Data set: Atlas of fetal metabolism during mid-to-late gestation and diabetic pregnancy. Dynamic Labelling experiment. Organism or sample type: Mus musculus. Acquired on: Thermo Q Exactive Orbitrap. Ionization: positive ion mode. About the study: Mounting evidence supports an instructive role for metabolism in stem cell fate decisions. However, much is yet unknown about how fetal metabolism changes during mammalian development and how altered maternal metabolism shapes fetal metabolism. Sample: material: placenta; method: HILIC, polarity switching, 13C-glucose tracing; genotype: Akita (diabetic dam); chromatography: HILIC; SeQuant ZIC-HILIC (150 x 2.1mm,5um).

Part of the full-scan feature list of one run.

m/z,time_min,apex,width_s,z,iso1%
220.949,4.31,1.1e4,16,-,-
120.102,4.31,8.7e3,39,-,-
145.099,4.37,6.9e4,19,-,-
144.094,4.37,3.3e4,16,-,-
144.111,4.37,2.5e4,13,-,-
192.039,4.37,2.1e4,23,-,-
84.912,4.37,2.0e4,36,-,-
387.152,4.37,1.1e4,16,-,-
233.041,4.42,3.0e4,19,-,-
405.198,4.42,2.7e4,16,-,-
84.080,4.42,2.2e4,16,-,-
111.055,4.42,1.9e4,145,-,-
292.131,4.42,1.5e4,10,-,-
206.139,4.53,7.3e4,19,-,-
102.055,4.53,6.5e4,19,-,-
194.022,4.53,6.3e4,12,-,-
157.060,4.53,4.7e4,16,-,-
194.047,4.58,3.3e4,13,-,-
313.050,4.63,5.0e4,15,-,-
202.118,4.63,4.7e4,28,-,-
102.054,4.88,4.2e4,21,-,-
245.185,4.99,7.2e4,19,-,-
94.930,4.99,5.6e4,15,-,-
276.195,5.03,4.7e4,65,-,-
338.340,5.03,3.4e4,62,-,-
109.101,5.03,3.2e4,62,-,-
383.216,5.03,3.1e4,49,-,-
78.956,5.03,2.8e4,19,-,-
186.112,5.09,6.9e4,16,-,-
239.138,5.09,5.7e4,62,-,-
174.112,5.09,2.1e4,17,-,-
147.047,5.09,1.8e4,13,-,-
235.080,5.09,1.0e4,43,-,-
162.112,5.15,6.5e4,23,-,-
155.042,5.15,5.6e4,13,-,-
172.116,5.15,2.7e4,56,-,-
178.086,5.15,2.2e4,17,-,-
294.180,5.15,2.1e4,17,-,-
126.102,5.15,2.0e4,13,-,-
120.081,5.15,1.7e4,17,-,-
114.066,5.15,1.2e4,37,-,-
159.065,5.15,7.7e3,20,-,-
192.998,5.15,7.0e3,17,-,-
184.919,5.15,7.0e3,23,-,-
96.080,5.15,6.2e3,17,-,-
153.127,5.15,4.6e3,33,-,-
112.120,5.15,4.5e3,27,-,-
157.085,5.15,4.1e3,27,-,-
112.099,5.15,3.5e3,23,-,-
204.086,5.20,5.4e4,26,1,7
275.159,5.20,4.9e4,26,-,-
109.076,5.20,3.1e4,17,-,-
171.016,5.20,3.1e4,20,-,-
212.103,5.20,2.1e4,46,-,-
202.107,5.20,9.4e3,17,-,-
116.047,5.20,9.3e3,13,-,-
130.061,5.20,8.5e3,13,-,-
292.174,5.20,7.5e3,20,-,-
183.043,5.20,7.4e3,20,-,-
224.058,5.20,6.5e3,17,-,-
678.286,5.20,6.3e3,13,-,-
98.024,5.20,5.9e3,17,-,-
335.195,5.20,5.5e3,43,-,-
236.072,5.20,5.5e3,40,-,-
127.075,5.20,5.0e3,33,-,-
326.376,5.20,4.8e3,17,-,-
177.075,5.20,4.6e3,20,-,-
140.877,5.20,3.1e3,23,-,-
233.041,5.25,6.5e4,20,1,10
260.052,5.25,4.6e4,30,1,10
78.956,5.25,4.2e4,13,-,-
212.084,5.25,3.2e4,46,-,-
186.075,5.25,2.9e4,30,-,-
217.068,5.25,2.6e4,20,-,-
171.089,5.25,2.3e4,17,-,-
213.094,5.25,2.1e4,49,-,-
193.998,5.25,1.6e4,17,-,-
125.071,5.25,1.5e4,27,-,-
222.096,5.25,1.3e4,23,-,-
162.050,5.25,1.3e4,13,-,-
212.081,5.25,1.1e4,37,-,-
178.023,5.25,1.1e4,13,-,-
212.108,5.25,1.0e4,27,-,-
113.060,5.25,1.0e4,30,-,-
218.016,5.25,1.0e4,13,-,-
322.185,5.25,9.4e3,17,-,-
168.068,5.25,8.3e3,49,-,-
245.160,5.25,7.2e3,17,-,-
220.117,5.25,7.0e3,20,-,-
421.898,5.25,6.4e3,13,-,-
186.148,5.25,6.3e3,33,-,-
616.173,5.25,6.3e3,20,-,-
266.073,5.25,6.0e3,17,-,-
420.317,5.25,5.3e3,30,-,-
143.106,5.25,5.0e3,27,-,-
198.112,5.25,4.8e3,27,-,-
212.078,5.25,4.7e3,20,-,-
401.246,5.25,4.4e3,33,-,-
251.053,5.31,5.4e4,56,-,-
283.031,5.31,2.7e4,16,-,-
180.101,5.31,2.5e4,23,-,-
245.076,5.31,2.2e4,16,-,-
786.161,5.31,2.0e4,17,1,32
209.055,5.31,2.0e4,16,-,-
96.081,5.31,1.7e4,13,-,-
230.138,5.31,1.5e4,27,-,-
193.133,5.31,1.4e4,53,-,-
246.090,5.31,1.3e4,17,-,-
267.057,5.31,1.3e4,16,-,-
279.158,5.31,9.9e3,53,-,-
302.158,5.31,9.4e3,20,-,-
233.990,5.31,9.0e3,13,-,-
192.101,5.31,8.4e3,17,-,-
126.022,5.31,7.9e3,20,-,-
218.093,5.31,7.2e3,13,-,-
204.097,5.31,7.0e3,13,-,-
80.050,5.31,6.8e3,53,-,-
232.110,5.31,6.7e3,16,-,-
158.081,5.31,6.4e3,33,-,-
177.054,5.31,6.3e3,49,-,-
283.174,5.31,6.0e3,43,-,-
143.039,5.31,5.8e3,30,-,-
433.329,5.31,5.8e3,49,-,-
356.770,5.31,5.5e3,27,-,-
462.144,5.31,5.4e3,27,-,-
89.079,5.31,5.1e3,43,-,-
80.954,5.31,5.1e3,23,-,-
220.132,5.31,4.5e3,37,-,-
200.128,5.31,3.8e3,30,-,-
89.071,5.31,3.2e3,27,-,-
95.086,5.37,6.5e4,330,-,-
204.133,5.37,5.3e4,23,1,9
136.075,5.37,4.6e4,10,-,-
274.138,5.37,3.9e4,20,1,21
112.108,5.37,2.8e4,13,-,-
126.066,5.37,2.5e4,16,-,-
154.097,5.37,1.9e4,20,-,-
243.980,5.37,1.8e4,27,-,-
280.159,5.37,1.7e4,16,-,-
205.100,5.37,1.2e4,36,-,-
258.108,5.37,1.2e4,13,-,-
86.909,5.37,1.1e4,40,-,-
198.922,5.37,1.0e4,20,-,-
280.262,5.37,8.5e3,53,-,-
404.776,5.37,7.4e3,23,-,-
284.836,5.37,7.0e3,20,-,-
153.091,5.37,6.3e3,49,-,-
97.065,5.37,6.1e3,49,-,-
351.130,5.37,5.9e3,27,-,-
179.045,5.37,5.6e3,13,-,-
159.112,5.37,5.4e3,30,-,-
125.082,5.37,5.1e3,33,-,-
139.075,5.37,4.9e3,30,-,-
87.056,5.37,4.7e3,20,-,-
226.179,5.37,4.2e3,27,-,-
298.163,5.37,4.2e3,13,-,-
320.987,5.37,4.1e3,13,-,-
94.065,5.37,4.1e3,20,-,-
146.117,5.42,5.0e4,17,1,8
84.081,5.42,4.5e4,13,-,-
288.202,5.42,3.2e4,27,-,-
282.838,5.42,3.0e4,30,-,-
298.812,5.42,2.7e4,17,-,-
144.982,5.42,2.4e4,34,-,-
158.117,5.42,2.3e4,56,-,-
216.867,5.42,2.0e4,20,-,-
338.804,5.42,1.7e4,16,-,-
260.196,5.42,1.5e4,20,-,-
144.138,5.42,1.0e4,27,-,-
300.810,5.42,8.8e3,20,-,-
314.786,5.42,8.2e3,17,-,-
354.778,5.42,8.0e3,13,-,-
420.750,5.42,7.9e3,13,-,-
180.871,5.42,7.0e3,13,-,-
186.221,5.42,6.7e3,49,-,-
142.122,5.42,6.4e3,30,-,-
192.010,5.42,6.3e3,13,-,-
173.117,5.42,5.5e3,37,-,-
187.107,5.42,5.0e3,23,-,-
121.966,5.42,4.7e3,23,-,-
282.066,5.42,3.5e3,13,-,-
196.096,5.48,4.9e4,23,1,14
121.032,5.48,3.8e4,20,-,-
290.158,5.48,2.6e4,30,-,-
138.919,5.48,1.8e4,30,-,-
236.079,5.48,1.2e4,13,-,-
168.065,5.48,1.2e4,37,-,-
123.080,5.48,1.0e4,49,-,-
99.055,5.48,9.9e3,53,-,-
279.100,5.48,8.9e3,30,-,-
244.110,5.48,7.9e3,17,-,-
366.209,5.48,5.8e3,46,-,-
108.081,5.48,5.6e3,33,-,-
415.210,5.48,3.9e3,27,-,-
158.165,5.48,3.9e3,33,-,-
536.163,5.48,3.9e3,37,-,-
252.048,5.54,5.2e4,59,-,-
204.028,5.54,4.0e4,13,-,-
112.116,5.54,2.8e4,49,-,-
273.047,5.54,2.7e4,20,-,-
154.133,5.54,2.6e4,20,-,-
95.061,5.54,2.5e4,59,-,-
162.076,5.54,1.7e4,27,-,-
122.096,5.54,1.6e4,53,-,-
142.086,5.54,1.1e4,53,-,-
134.117,5.54,9.3e3,29,-,-
96.089,5.54,8.8e3,49,-,-
116.107,5.54,7.7e3,30,-,-
110.071,5.54,6.9e3,33,-,-
163.071,5.54,6.6e3,13,-,-
218.110,5.54,6.4e3,40,-,-
167.106,5.54,5.8e3,46,-,-
422.175,5.54,5.7e3,46,-,-
230.113,5.54,5.0e3,37,-,-
268.153,5.54,4.7e3,23,-,-
193.094,5.54,4.4e3,23,-,-
137.132,5.54,3.2e3,30,-,-
240.108,5.59,7.3e4,17,1,8
257.992,5.59,6.6e4,14,-,-
242.018,5.59,4.4e4,14,-,-
118.065,5.59,4.2e4,17,-,-
237.143,5.59,3.6e4,23,-,-
278.064,5.59,3.5e4,17,-,-
121.065,5.59,2.8e4,17,-,-
91.054,5.59,2.3e4,56,-,-
270.118,5.59,1.7e4,20,-,-
198.088,5.59,1.6e4,30,-,-
170.117,5.59,1.3e4,49,-,-
226.044,5.59,1.1e4,13,-,-
137.059,5.59,1.0e4,13,-,-
249.107,5.59,9.7e3,17,-,-
228.053,5.59,8.9e3,20,-,-
109.065,5.59,8.5e3,46,-,-
155.081,5.59,7.3e3,17,-,-
171.137,5.59,6.0e3,46,-,-
154.086,5.59,5.9e3,49,-,-
189.178,5.59,4.2e3,30,-,-
211.169,5.59,4.1e3,33,-,-
227.078,5.64,3.1e4,13,-,-
126.091,5.64,2.1e4,23,-,-
247.128,5.64,1.3e4,29,-,-
196.982,5.64,8.6e3,26,-,-
123.117,5.64,7.1e3,53,-,-
169.035,5.70,5.0e4,10,-,-
230.132,5.70,4.7e4,16,-,-
116.077,5.70,4.7e4,19,-,-
134.081,5.70,4.4e4,19,-,-
98.919,5.70,4.0e4,16,-,-
161.092,5.70,2.5e4,16,-,-
209.068,5.70,2.2e4,50,-,-
246.783,5.70,2.2e4,13,-,-
144.065,5.70,1.7e4,46,-,-
322.712,5.70,1.4e4,13,-,-
206.102,5.70,1.3e4,23,-,-
116.088,5.70,1.3e4,16,-,-
212.955,5.70,1.2e4,19,-,-
80.948,5.70,1.1e4,16,-,-
156.101,5.70,1.0e4,19,-,-
195.087,5.70,8.5e3,49,-,-
234.108,5.70,7.1e3,43,-,-
102.128,5.70,5.1e3,43,-,-
147.022,5.75,6.8e4,10,-,-
154.026,5.75,6.0e4,13,-,-
175.057,5.75,4.8e4,13,-,-
120.084,5.75,2.9e4,19,-,-
336.689,5.75,2.7e4,13,-,-
327.157,5.75,2.6e4,19,-,-
112.108,5.75,2.6e4,43,-,-
188.825,5.75,2.3e4,13,-,-
320.715,5.75,2.1e4,13,-,-
244.786,5.75,1.8e4,13,-,-
468.579,5.75,1.6e4,13,-,-
245.106,5.75,1.6e4,19,-,-
107.070,5.75,1.6e4,56,-,-
306.079,5.75,1.5e4,13,-,-
215.138,5.75,1.5e4,36,-,-
318.718,5.75,1.5e4,13,-,-
113.109,5.75,1.5e4,53,-,-
353.205,5.75,1.4e4,53,-,-
170.854,5.75,1.3e4,13,-,-
258.133,5.75,1.2e4,16,-,-
323.982,5.75,1.2e4,16,-,-
172.851,5.75,1.1e4,13,-,-
120.102,5.75,9.9e3,53,-,-
452.606,5.75,7.9e3,13,-,-
125.096,5.75,7.9e3,49,-,-
217.117,5.75,7.7e3,16,-,-
227.122,5.75,7.6e3,16,-,-
76.040,5.75,7.5e3,16,-,-
293.062,5.75,7.4e3,13,-,-
176.008,5.75,6.9e3,13,-,-
308.008,5.75,5.9e3,13,-,-
298.095,5.75,5.6e3,49,-,-
83.086,5.75,5.6e3,49,-,-
124.039,5.75,5.2e3,49,-,-
262.068,5.81,5.7e4,23,-,-
285.012,5.81,4.3e4,13,-,-
116.063,5.81,2.8e4,16,-,-
268.088,5.81,2.8e4,16,-,-
116.080,5.81,2.7e4,16,-,-
191.982,5.81,2.6e4,13,-,-
130.159,5.81,2.6e4,56,-,-
421.171,5.81,2.6e4,62,-,-
279.092,5.81,1.9e4,56,-,-
173.020,5.81,1.6e4,13,-,-
98.984,5.81,1.5e4,19,-,-
322.968,5.81,1.5e4,13,-,-
98.060,5.81,1.1e4,19,-,-
191.031,5.81,1.0e4,13,-,-
128.107,5.81,9.4e3,49,-,-
116.104,5.81,9.3e3,13,-,-
116.171,5.81,9.2e3,13,-,-
74.097,5.81,8.8e3,53,-,-
193.081,5.81,8.7e3,13,-,-
113.118,5.81,6.6e3,26,-,-
115.075,5.81,6.4e3,49,-,-
329.004,5.81,5.0e3,46,-,-
90.092,5.86,4.3e4,59,-,-
276.143,5.86,4.2e4,16,-,-
128.070,5.86,2.3e4,19,-,-
344.089,5.86,1.7e4,13,-,-
286.138,5.86,9.7e3,13,-,-
290.268,5.86,6.7e3,49,-,-
81.070,5.86,5.0e3,49,-,-
391.161,5.86,4.6e3,16,-,-
253.051,5.86,4.4e3,26,-,-
243.979,5.91,5.1e4,13,-,-
127.050,5.91,5.1e4,13,-,-
232.039,5.91,1.5e4,49,-,-
255.090,5.91,1.3e4,53,-,-
112.076,5.97,6.0e4,10,-,-
231.169,5.97,5.8e4,16,-,-
229.117,5.97,4.9e4,49,-,-
85.029,6.21,4.5e4,30,-,-
73.088,6.27,6.9e4,18,-,-
323.870,6.42,5.9e4,10,-,-
87.044,6.42,5.7e4,13,-,-
243.980,6.42,5.4e4,29,-,-
395.811,6.42,4.3e4,10,-,-
338.340,6.42,2.9e4,38,-,-
90.092,6.47,4.7e4,906,-,-
276.195,6.47,3.9e4,13,-,-
174.930,6.47,3.9e4,13,-,-
205.068,6.47,3.3e4,16,-,-
198.922,6.47,2.3e4,26,-,-
231.988,6.52,5.6e4,13,-,-
234.839,6.52,4.3e4,26,-,-
300.810,6.52,3.9e4,26,-,-
112.087,6.52,3.3e4,26,-,-
176.883,6.52,3.1e4,23,-,-
111.055,6.52,2.9e4,26,-,-
144.982,6.52,2.8e4,35,-,-
111.068,6.52,2.7e4,16,-,-
183.086,6.52,2.6e4,16,-,-
170.057,6.52,2.6e4,26,-,-
83.061,6.52,2.4e4,35,-,-
178.058,6.52,2.1e4,19,-,-
372.750,6.52,2.0e4,19,-,-
114.893,6.52,1.7e4,19,-,-
398.768,6.52,1.4e4,23,-,-
216.014,6.52,1.4e4,16,-,-
82.052,6.52,1.3e4,13,-,-
514.697,6.52,1.3e4,19,-,-
122.096,6.52,1.3e4,26,-,-
138.066,6.52,1.2e4,16,-,-
111.044,6.52,1.0e4,23,-,-
260.857,6.52,8.8e3,16,-,-
140.917,6.52,8.7e3,29,-,-
318.782,6.52,8.0e3,16,-,-
180.871,6.58,6.8e4,26,-,-
315.148,6.58,6.2e4,13,-,-
290.906,6.58,5.4e4,13,-,-
177.878,6.58,5.1e4,26,-,-
276.831,6.58,4.9e4,26,-,-
370.752,6.58,4.3e4,23,-,-
354.778,6.58,3.7e4,23,-,-
251.942,6.58,3.4e4,13,-,-
176.867,6.58,3.3e4,26,-,-
282.838,6.58,3.1e4,26,-,-
376.786,6.58,2.6e4,19,-,-
347.084,6.58,2.6e4,16,-,-
188.128,6.58,2.4e4,16,-,-
112.116,6.58,2.2e4,16,-,-
414.742,6.58,2.2e4,19,-,-
218.865,6.58,1.9e4,26,-,-
192.050,6.58,1.7e4,13,-,-
212.103,6.58,1.6e4,16,-,-
107.070,6.58,1.5e4,35,-,-
269.943,6.58,1.5e4,13,-,-
436.724,6.58,1.5e4,19,-,-
452.698,6.58,1.4e4,23,-,-
180.086,6.58,1.3e4,29,-,-
179.876,6.58,1.3e4,16,-,-
338.805,6.58,1.3e4,29,-,-
314.145,6.58,1.2e4,23,-,-
278.828,6.58,1.2e4,19,-,-
210.096,6.58,1.1e4,13,-,-
93.045,6.58,1.1e4,13,-,-
416.740,6.58,9.6e3,19,-,-
123.080,6.58,9.5e3,29,-,-
